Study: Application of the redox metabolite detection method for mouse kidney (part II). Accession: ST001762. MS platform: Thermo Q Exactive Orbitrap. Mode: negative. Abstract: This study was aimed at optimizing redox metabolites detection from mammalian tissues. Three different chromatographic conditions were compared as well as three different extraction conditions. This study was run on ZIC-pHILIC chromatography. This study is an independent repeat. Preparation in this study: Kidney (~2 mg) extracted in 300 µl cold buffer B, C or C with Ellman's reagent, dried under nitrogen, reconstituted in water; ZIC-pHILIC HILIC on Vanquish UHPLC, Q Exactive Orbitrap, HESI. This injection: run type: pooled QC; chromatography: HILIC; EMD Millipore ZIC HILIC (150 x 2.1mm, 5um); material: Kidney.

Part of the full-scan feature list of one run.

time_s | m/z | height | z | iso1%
108 | 100.986 | 8.9e5 | - | -
108 | 764.527 | 8.8e5 | 1 | 55
108 | 766.544 | 8.8e5 | 1 | 49
109 | 325.184 | 1.2e6 | 1 | 19
109 | 311.168 | 1.1e6 | 1 | 20
109 | 738.511 | 9.4e5 | 1 | 49
109 | 762.512 | 8.5e5 | 1 | 48
109 | 339.200 | 7.0e5 | - | -
111 | 327.233 | 8.5e6 | 1 | 22
111 | 866.560 | 4.9e6 | 1 | 56
111 | 852.581 | 3.5e6 | 1 | 51
111 | 298.943 | 3.1e6 | 1 | 5
111 | 265.148 | 2.7e6 | 1 | 13
111 | 842.561 | 1.9e6 | 1 | 55
111 | 305.248 | 9.1e5 | 1 | 26
111 | 329.248 | 8.6e5 | 1 | 27
112 | 283.264 | 9.3e6 | 1 | 21
112 | 281.248 | 1.5e7 | 1 | 19
112 | 301.217 | 7.1e5 | 1 | 21
113 | 279.233 | 9.6e6 | 1 | 19
114 | 303.233 | 7.2e6 | 1 | 23
114 | 820.573 | 1.0e6 | - | -
114 | 819.562 | 8.7e5 | - | -
114 | 870.591 | 5.7e5 | 1 | 56
115 | 255.233 | 3.3e7 | 1 | 18
115 | 422.996 | 1.8e7 | 1 | 16
115 | 379.006 | 6.6e6 | 1 | 18
115 | 253.217 | 3.8e6 | 1 | 18
115 | 227.201 | 2.0e6 | 1 | 17
115 | 333.013 | 1.3e6 | 1 | 14
115 | 350.975 | 1.2e6 | 1 | 15
115 | 277.217 | 8.7e5 | 1 | 20
115 | 242.013 | 8.5e5 | 1 | 12
115 | 241.217 | 7.2e5 | - | -
115 | 306.985 | 5.6e5 | 1 | 14
116 | 408.981 | 7.5e6 | 1 | 21
116 | 374.245 | 3.7e6 | 1 | 25
116 | 364.991 | 3.1e6 | 1 | 14
116 | 318.998 | 8.6e5 | 1 | 9
117 | 153.997 | 1.3e6 | - | -
117 | 761.549 | 9.1e5 | - | -
117 | 237.186 | 5.8e5 | - | -
118 | 818.559 | 1.7e6 | - | -
118 | 76.970 | 6.2e5 | - | -
119 | 226.018 | 2.5e6 | 1 | 10
120 | 763.565 | 2.1e6 | 1 | 46
120 | 794.559 | 8.2e5 | - | -
121 | 599.320 | 1.3e6 | 1 | 30
121 | 524.278 | 1.1e6 | 1 | 37
121 | 619.291 | 6.4e5 | 1 | 35
122 | 480.310 | 8.0e5 | 1 | 22
124 | 230.997 | 2.5e6 | 1 | 9
124 | 585.361 | 1.2e6 | 1 | 23
124 | 500.278 | 5.8e5 | - | -
125 | 201.023 | 1.7e6 | 1 | 10
127 | 584.357 | 4.5e6 | - | -
127 | 580.326 | 1.7e6 | 1 | 32
127 | 582.342 | 1.4e6 | - | -
127 | 321.044 | 8.6e5 | - | -
127 | 452.278 | 8.1e5 | 1 | 21
127 | 212.002 | 6.1e5 | 1 | 12
128 | 556.326 | 1.0e7 | 1 | 26
128 | 171.139 | 5.8e6 | 1 | 9
128 | 409.236 | 1.3e6 | 1 | 20
128 | 165.041 | 8.1e5 | - | -
134 | 94.981 | 8.1e6 | - | -
139 | 129.092 | 6.6e5 | - | -
140 | 100.986 | 9.4e5 | - | -
144 | 94.981 | 8.6e6 | - | -
146 | 172.098 | 5.1e6 | 1 | 9
146 | 155.986 | 4.4e6 | 1 | 7
146 | 120.999 | 4.0e6 | - | -
146 | 199.976 | 1.5e6 | - | -
146 | 115.076 | 1.4e6 | 1 | 8
146 | 125.988 | 1.1e6 | - | -
146 | 180.988 | 9.2e5 | - | -
146 | 192.012 | 7.5e5 | - | -
146 | 150.990 | 6.5e5 | - | -
147 | 309.101 | 6.4e5 | 1 | 14
147 | 135.056 | 1.0e7 | 1 | 7
147 | 414.096 | 6.4e6 | 1 | 19
147 | 204.066 | 1.9e6 | - | -
147 | 254.697 | 1.3e6 | 3 | 25
147 | 428.112 | 1.3e6 | 1 | 25
147 | 100.986 | 9.3e5 | - | -
147 | 237.051 | 7.9e5 | 1 | 7
147 | 165.067 | 7.9e5 | - | -
147 | 170.082 | 6.3e5 | - | -
152 | 172.991 | 1.4e6 | 1 | 8
152 | 135.971 | 8.7e5 | - | -
153 | 100.986 | 1.2e6 | - | -
153 | 381.981 | 1.1e6 | - | -
153 | 91.022 | 9.1e5 | - | -
161 | 147.020 | 5.7e5 | - | -
164 | 143.108 | 1.7e6 | - | -
165 | 91.022 | 1.1e6 | - | -
167 | 158.082 | 5.8e5 | - | -
168 | 170.001 | 6.9e5 | - | -
173 | 188.986 | 8.1e5 | 1 | 6
174 | 100.986 | 1.1e6 | - | -
177 | 76.970 | 5.9e5 | - | -
179 | 115.076 | 8.3e5 | - | -
180 | 157.014 | 2.7e6 | 1 | 7
180 | 178.051 | 1.7e6 | 1 | 9
183 | 381.970 | 7.4e5 | 1 | 15
186 | 178.992 | 1.9e7 | 1 | 7
186 | 148.994 | 1.3e7 | 1 | 8
186 | 120.999 | 4.2e6 | - | -
186 | 222.982 | 3.8e6 | - | -
186 | 193.008 | 2.2e6 | - | -
186 | 100.986 | 1.1e6 | - | -
186 | 121.029 | 1.0e6 | 1 | 10
190 | 117.056 | 6.2e5 | - | -
192 | 458.909 | 7.4e5 | - | -
192 | 121.041 | 2.0e6 | - | -
192 | 154.963 | 8.2e5 | - | -
192 | 274.984 | 6.8e5 | - | -
193 | 144.066 | 1.1e6 | - | -
195 | 365.975 | 2.5e6 | 1 | 14
196 | 100.986 | 1.1e6 | - | -
196 | 187.025 | 8.6e5 | - | -
198 | 446.971 | 1.5e6 | 1 | 23
198 | 410.960 | 1.2e6 | - | -
199 | 170.009 | 6.8e5 | - | -
204 | 228.951 | 4.4e6 | - | -
204 | 110.991 | 1.6e6 | - | -
205 | 426.937 | 4.6e7 | 1 | 16
205 | 154.963 | 4.3e6 | 1 | 6
205 | 183.066 | 6.9e5 | - | -
207 | 184.961 | 1.6e7 | 1 | 8
207 | 122.991 | 3.1e6 | - | -
207 | 126.968 | 1.7e6 | - | -
207 | 212.965 | 6.3e5 | - | -
207 | 292.964 | 6.1e5 | 1 | 15
208 | 91.022 | 1.0e6 | - | -
208 | 822.913 | 6.0e5 | - | -
211 | 135.971 | 7.4e5 | - | -
213 | 89.024 | 6.8e5 | - | -
218 | 812.923 | 1.3e6 | - | -
220 | 177.979 | 1.2e6 | - | -
220 | 394.923 | 1.2e6 | - | -
220 | 261.149 | 9.6e5 | - | -
220 | 258.093 | 8.8e5 | - | -
221 | 185.009 | 3.8e6 | - | -
221 | 257.959 | 1.5e6 | - | -
221 | 233.986 | 8.1e5 | - | -
221 | 253.217 | 5.8e5 | - | -
223 | 197.982 | 1.7e6 | - | -
223 | 257.870 | 9.8e5 | - | -
223 | 277.994 | 7.1e5 | - | -
224 | 257.955 | 9.1e5 | - | -
224 | 243.985 | 9.6e5 | - | -
224 | 286.971 | 7.2e5 | - | -
225 | 256.974 | 1.5e6 | - | -
225 | 395.007 | 6.2e5 | - | -
226 | 416.947 | 3.0e6 | - | -
226 | 812.923 | 1.6e6 | - | -
226 | 262.983 | 1.5e6 | - | -
226 | 111.994 | 1.1e6 | - | -
227 | 257.993 | 1.1e7 | - | -
227 | 153.992 | 9.5e6 | - | -
227 | 394.992 | 8.5e6 | - | -
227 | 394.986 | 7.5e6 | - | -
227 | 107.991 | 6.4e6 | - | -
227 | 308.981 | 5.2e6 | - | -
227 | 257.963 | 4.3e6 | - | -
227 | 138.020 | 4.3e6 | - | -
227 | 203.994 | 3.9e6 | - | -
227 | 135.986 | 3.4e6 | - | -
227 | 394.930 | 2.9e6 | - | -
227 | 216.979 | 2.8e6 | - | -
227 | 151.981 | 2.4e6 | - | -
227 | 201.001 | 2.1e6 | - | -
227 | 321.985 | 1.9e6 | - | -
227 | 171.015 | 1.7e6 | - | -
227 | 394.923 | 1.4e6 | - | -
227 | 214.987 | 8.9e5 | - | -
229 | 230.981 | 4.1e6 | - | -
229 | 258.003 | 2.5e6 | - | -
229 | 228.008 | 1.4e6 | - | -
229 | 262.976 | 1.3e6 | - | -
229 | 245.981 | 1.1e6 | - | -
230 | 122.991 | 3.5e7 | 1 | 8
230 | 170.995 | 5.1e6 | - | -
230 | 175.010 | 2.1e6 | - | -
230 | 155.000 | 2.0e6 | - | -
230 | 229.016 | 1.3e6 | - | -
231 | 394.944 | 3.2e6 | - | -
231 | 398.956 | 2.1e6 | - | -
232 | 260.987 | 1.6e7 | - | -
232 | 231.982 | 1.5e7 | 1 | 11
232 | 231.989 | 1.5e7 | 1 | 15
232 | 227.005 | 1.1e7 | - | -
232 | 242.981 | 8.3e6 | 1 | 19
232 | 257.970 | 5.9e6 | - | -
232 | 215.994 | 4.3e6 | - | -
232 | 244.973 | 4.1e6 | - | -
232 | 305.970 | 2.4e6 | - | -
232 | 139.985 | 2.1e6 | - | -
232 | 228.978 | 1.6e6 | - | -
233 | 261.511 | 7.5e5 | - | -
233 | 229.986 | 1.6e8 | - | -
233 | 275.979 | 3.4e7 | 1 | 11
233 | 257.967 | 1.1e7 | - | -
233 | 198.990 | 6.3e6 | - | -
233 | 172.023 | 5.1e6 | - | -
233 | 204.978 | 4.2e6 | - | -
233 | 171.987 | 2.9e6 | - | -
233 | 225.997 | 1.8e6 | - | -
233 | 258.092 | 1.5e6 | - | -
234 | 303.974 | 2.1e7 | 1 | 17
234 | 205.986 | 4.8e6 | - | -
234 | 159.985 | 3.8e6 | - | -
234 | 261.973 | 3.2e6 | - | -
234 | 233.981 | 2.4e6 | - | -
234 | 124.987 | 2.2e6 | - | -
234 | 201.001 | 1.7e6 | - | -
234 | 174.002 | 1.6e6 | - | -
234 | 394.923 | 1.4e6 | - | -
234 | 123.986 | 1.2e6 | - | -
236 | 261.519 | 9.9e5 | - | -
236 | 257.981 | 1.7e9 | 1 | 14
236 | 138.986 | 2.3e8 | 1 | 6
236 | 152.989 | 1.4e8 | - | -
236 | 169.992 | 7.2e7 | - | -
236 | 197.986 | 6.6e7 | - | -
236 | 196.979 | 5.9e7 | 2 | 12
236 | 306.985 | 4.6e7 | 1 | 12
236 | 230.990 | 2.2e7 | - | -
236 | 350.975 | 1.7e7 | 1 | 14
236 | 110.991 | 1.7e7 | - | -
236 | 199.010 | 8.4e6 | - | -
236 | 154.985 | 7.1e6 | - | -
236 | 228.012 | 6.6e6 | - | -
236 | 213.992 | 5.9e6 | - | -
236 | 199.982 | 4.4e6 | - | -
236 | 228.008 | 1.5e6 | - | -
236 | 177.979 | 1.5e6 | - | -
236 | 87.884 | 1.4e6 | - | -
237 | 394.965 | 1.3e9 | 1 | 16
237 | 790.941 | 5.3e7 | 1 | 36
237 | 273.976 | 3.0e7 | 1 | 13
237 | 153.997 | 2.6e7 | - | -
237 | 261.980 | 1.3e7 | - | -
237 | 200.017 | 1.2e7 | 1 | 13
237 | 232.973 | 9.3e6 | - | -
237 | 124.994 | 4.9e6 | - | -
237 | 793.941 | 3.4e6 | - | -
237 | 276.988 | 2.5e6 | - | -
237 | 162.002 | 2.1e6 | - | -
237 | 98.743 | 2.1e6 | - | -
237 | 259.970 | 1.8e6 | - | -
237 | 87.885 | 1.6e6 | - | -
237 | 155.993 | 1.3e6 | - | -
237 | 201.992 | 1.2e6 | - | -
237 | 309.984 | 1.1e6 | - | -
237 | 259.962 | 1.1e6 | - | -
238 | 257.870 | 1.0e6 | - | -
239 | 134.007 | 1.3e6 | - | -
239 | 243.985 | 1.2e6 | - | -
239 | 241.974 | 1.1e6 | - | -
240 | 217.986 | 2.1e6 | - | -
240 | 226.008 | 1.6e6 | - | -
240 | 233.986 | 1.5e6 | - | -
240 | 395.014 | 1.2e6 | - | -
240 | 123.986 | 1.2e6 | - | -
240 | 245.982 | 1.0e6 | - | -
240 | 120.999 | 1.0e6 | - | -
240 | 308.990 | 9.7e5 | - | -
240 | 212.017 | 9.4e5 | - | -
240 | 227.201 | 7.3e5 | - | -
242 | 281.248 | 1.4e6 | - | -
242 | 395.007 | 1.3e6 | - | -
242 | 794.938 | 1.3e6 | - | -
243 | 111.020 | 3.1e6 | - | -
243 | 394.930 | 2.4e6 | - | -
243 | 75.009 | 2.3e6 | - | -
243 | 812.923 | 2.0e6 | - | -
243 | 233.981 | 1.1e6 | - | -
243 | 417.950 | 8.7e5 | - | -
243 | 394.757 | 8.1e5 | - | -
243 | 325.184 | 5.8e5 | - | -
246 | 94.981 | 7.6e6 | - | -
250 | 134.047 | 5.1e6 | 1 | 6
250 | 132.012 | 1.1e6 | - | -
250 | 426.937 | 7.0e5 | - | -
250 | 266.089 | 5.5e5 | - | -
253 | 91.022 | 1.0e6 | - | -
256 | 218.103 | 1.9e6 | 1 | 9
256 | 100.986 | 1.1e6 | - | -
270 | 94.981 | 9.5e6 | - | -
270 | 759.973 | 6.0e5 | - | -
274 | 758.970 | 1.9e6 | - | -
274 | 198.014 | 1.7e6 | - | -
276 | 362.993 | 1.4e7 | 1 | 16
276 | 228.012 | 7.6e6 | 1 | 12
276 | 272.002 | 6.1e6 | 1 | 13
277 | 275.013 | 5.6e6 | - | -
277 | 111.020 | 9.9e5 | - | -
277 | 245.015 | 6.4e5 | - | -
278 | 91.022 | 1.1e6 | - | -
280 | 276.017 | 7.2e5 | 1 | 9
280 | 145.051 | 5.6e5 | - | -
281 | 76.970 | 6.2e5 | - | -
283 | 129.019 | 1.3e6 | - | -
283 | 100.986 | 1.0e6 | - | -
287 | 138.986 | 2.6e6 | - | -
289 | 103.040 | 1.6e6 | - | -
289 | 157.123 | 1.3e6 | - | -
292 | 100.986 | 1.0e6 | - | -
293 | 135.971 | 7.5e5 | - | -
295 | 164.072 | 2.5e6 | 1 | 10
296 | 243.062 | 1.1e6 | 1 | 11
296 | 89.024 | 9.3e6 | - | -
298 | 143.108 | 1.5e6 | - | -
299 | 265.044 | 6.1e5 | - | -
299 | 111.020 | 9.1e6 | - | -
299 | 115.076 | 8.2e5 | - | -
299 | 76.970 | 6.2e5 | - | -
299 | 95.980 | 5.5e5 | - | -
301 | 89.024 | 5.8e7 | - | -
301 | 306.058 | 1.1e6 | 1 | 11
302 | 100.986 | 1.0e6 | - | -
302 | 135.971 | 7.4e5 | - | -
308 | 199.038 | 8.0e5 | - | -
310 | 94.981 | 9.1e6 | - | -
310 | 89.021 | 5.7e5 | - | -
311 | 100.986 | 1.1e6 | - | -
314 | 89.024 | 8.7e7 | 1 | 3
314 | 157.013 | 1.4e6 | 1 | 8
314 | 129.019 | 1.0e6 | - | -
314 | 200.020 | 9.2e5 | - | -
314 | 293.052 | 6.2e5 | - | -
314 | 293.176 | 5.6e5 | - | -
317 | 135.031 | 1.0e7 | 1 | 5
317 | 90.028 | 2.9e6 | - | -
317 | 187.042 | 1.8e6 | - | -
317 | 166.054 | 5.6e5 | - | -
320 | 147.030 | 1.2e6 | 1 | 7
320 | 121.029 | 7.0e5 | - | -
322 | 89.024 | 8.9e7 | - | -
323 | 100.986 | 1.0e6 | - | -
325 | 135.971 | 7.4e5 | - | -
326 | 89.024 | 4.2e7 | - | -
331 | 274.000 | 1.3e6 | 1 | 15
332 | 89.024 | 1.2e7 | - | -
332 | 128.035 | 1.3e6 | - | -
334 | 193.072 | 8.2e6 | 1 | 8
334 | 364.991 | 5.1e6 | 1 | 16
334 | 130.087 | 3.9e6 | 1 | 6
338 | 253.093 | 1.3e6 | - | -
341 | 129.019 | 1.5e6 | - | -
342 | 173.009 | 3.6e6 | 1 | 7
345 | 135.971 | 1.0e6 | - | -
345 | 100.986 | 9.5e5 | - | -
345 | 362.993 | 6.1e5 | 1 | 14
348 | 160.061 | 1.5e6 | - | -
350 | 119.035 | 6.0e5 | - | -
351 | 128.035 | 1.3e7 | 1 | 6
353 | 91.022 | 8.7e5 | - | -
353 | 289.055 | 6.9e5 | - | -
354 | 267.073 | 1.0e7 | 1 | 11
354 | 135.031 | 9.0e6 | 1 | 6
354 | 320.062 | 1.7e6 | 1 | 11
354 | 302.052 | 8.0e5 | 1 | 12
356 | 129.019 | 2.7e6 | - | -
357 | 116.072 | 1.0e6 | - | -
359 | 94.981 | 7.9e6 | - | -
360 | 100.986 | 9.4e5 | - | -
360 | 91.022 | 8.7e5 | - | -
363 | 142.999 | 6.3e5 | - | -
363 | 76.970 | 5.6e5 | - | -
365 | 116.072 | 1.8e6 | 1 | 6
365 | 135.971 | 9.0e5 | - | -
366 | 94.981 | 7.9e6 | - | -
366 | 178.072 | 1.7e6 | 1 | 6
366 | 100.986 | 1.3e6 | - | -
366 | 91.022 | 8.4e5 | - | -
366 | 112.988 | 5.5e5 | - | -
369 | 347.026 | 8.9e5 | - | -
369 | 121.029 | 7.3e5 | - | -
369 | 111.009 | 7.1e5 | - | -
369 | 187.072 | 5.7e5 | - | -
371 | 148.044 | 8.7e5 | - | -
374 | 203.083 | 1.1e6 | - | -
375 | 187.025 | 3.2e6 | 1 | 8
375 | 124.991 | 1.2e6 | - | -
375 | 383.047 | 5.7e5 | - | -
377 | 100.986 | 1.1e6 | - | -
377 | 91.022 | 8.2e5 | - | -
378 | 94.981 | 7.9e6 | - | -
380 | 254.015 | 1.6e6 | 1 | 7
380 | 226.996 | 5.6e5 | 1 | 9
383 | 89.024 | 1.0e6 | - | -
392 | 185.022 | 3.8e6 | 1 | 4
393 | 89.024 | 8.5e5 | - | -
393 | 75.009 | 5.9e5 | - | -
395 | 94.981 | 8.2e6 | - | -
395 | 129.019 | 6.9e6 | - | -
395 | 100.986 | 1.1e6 | - | -
